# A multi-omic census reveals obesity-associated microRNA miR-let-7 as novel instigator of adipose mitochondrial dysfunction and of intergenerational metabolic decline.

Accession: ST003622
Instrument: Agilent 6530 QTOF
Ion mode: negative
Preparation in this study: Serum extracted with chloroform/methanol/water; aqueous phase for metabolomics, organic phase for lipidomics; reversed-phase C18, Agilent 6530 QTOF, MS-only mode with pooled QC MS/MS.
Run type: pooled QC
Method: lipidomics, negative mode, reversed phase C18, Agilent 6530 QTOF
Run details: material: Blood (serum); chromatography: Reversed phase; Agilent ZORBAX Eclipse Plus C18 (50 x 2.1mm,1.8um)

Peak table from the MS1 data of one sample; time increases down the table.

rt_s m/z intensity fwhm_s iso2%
705 234.979 1.1e3 21 -
705 203.106 1.1e3 32 -
705 274.966 1.2e3 30 -
705 896.988 1.1e3 13 -
706 611.011 1.7e3 28 -
706 253.037 1.8e3 4 -
706 423.126 1.5e3 5 -
706 134.050 1.5e3 15 -
706 181.074 1.3e3 6 -
706 239.001 1.2e3 4 -
706 990.987 1.1e3 15 -
707 447.029 2.9e3 20 -
707 520.972 2.0e3 27 -
707 449.017 1.4e3 3 -
707 693.015 1.4e3 24 -
707 379.089 1.1e3 8 -
707 657.022 1.1e3 19 -
707 311.170 1.6e3 7 -
707 219.008 1.3e3 19 -
707 195.089 1.2e3 3 -
707 937.009 1.2e3 4 -
707 814.989 1.1e3 15 -
707 270.095 1.1e3 3 -
707 612.319 1.1e3 4 -
708 179.062 1.5e3 23 -
709 288.016 2.7e3 6 -
709 182.992 1.3e3 15 -
709 142.122 1.2e3 3 -
709 1054.971 1.1e3 36 -
709 253.034 1.9e3 3 -
709 663.034 1.5e3 11 -
709 421.160 1.4e3 6 -
710 113.075 2.3e3 5 -
710 225.999 1.8e3 23 -
710 382.136 1.3e3 20 -
710 271.090 1.3e3 67 -
710 650.999 1.2e3 7 -
710 308.002 1.9e3 16 -
710 483.143 1.1e3 11 -
710 629.025 1.1e3 8 -
711 299.147 1.5e3 8 -
711 732.995 1.3e3 32 -
711 269.249 1.3e3 11 -
711 1080.986 1.2e3 20 -
711 587.003 2.6e3 155 -
711 356.969 1.6e3 41 -
711 469.275 1.3e3 10 -
711 489.294 1.1e3 16 -
712 155.031 1.9e3 23 -
712 337.234 1.2e3 4 -
712 529.016 2.0e3 6 -
712 203.033 1.7e3 25 -
712 449.012 1.6e3 7 -
712 138.024 1.3e3 38 -
712 161.048 1.1e3 5 -
712 160.065 1.1e3 4 -
713 605.003 1.8e3 99 -
713 421.155 1.1e3 5 -
713 337.229 1.1e3 11 -
714 209.007 2.2e3 22 -
714 687.004 1.6e3 64 -
714 221.003 1.5e3 4 -
714 403.118 1.1e3 2 -
714 441.000 2.0e3 24 -
714 383.017 1.4e3 29 -
714 200.974 1.1e3 5 -
715 113.074 2.7e3 12 -
715 381.169 1.2e3 3 -
715 620.029 1.1e3 29 -
715 997.013 1.1e3 21 -
715 375.181 1.6e3 57 -
715 1043.040 1.3e3 50 -
715 233.033 1.2e3 10 -
715 241.098 1.1e3 7 -
716 225.026 1.9e3 5 -
716 551.221 1.6e3 5 -
716 421.162 1.4e3 16 -
716 101.005 2.2e3 5 -
716 693.009 1.5e3 9 -
716 403.122 1.2e3 15 -
716 972.977 1.1e3 16 -
717 531.005 2.1e3 5 -
717 146.974 1.4e3 8 -
717 203.103 1.1e3 4 -
717 202.033 1.1e3 3 -
717 301.011 1.6e3 31 -
717 827.017 1.2e3 7 -
717 156.032 1.1e3 12 -
717 958.975 1.1e3 39 -
718 253.036 2.2e3 63 -
718 684.981 2.1e3 167 -
718 363.251 1.1e3 14 -
718 469.206 2.1e3 24 -
718 528.987 1.8e3 4 -
718 529.035 1.5e3 4 -
718 401.133 1.2e3 6 -
719 531.010 1.8e3 28 -
719 221.005 1.6e3 8 -
719 311.168 1.5e3 7 -
719 422.999 1.2e3 13 -
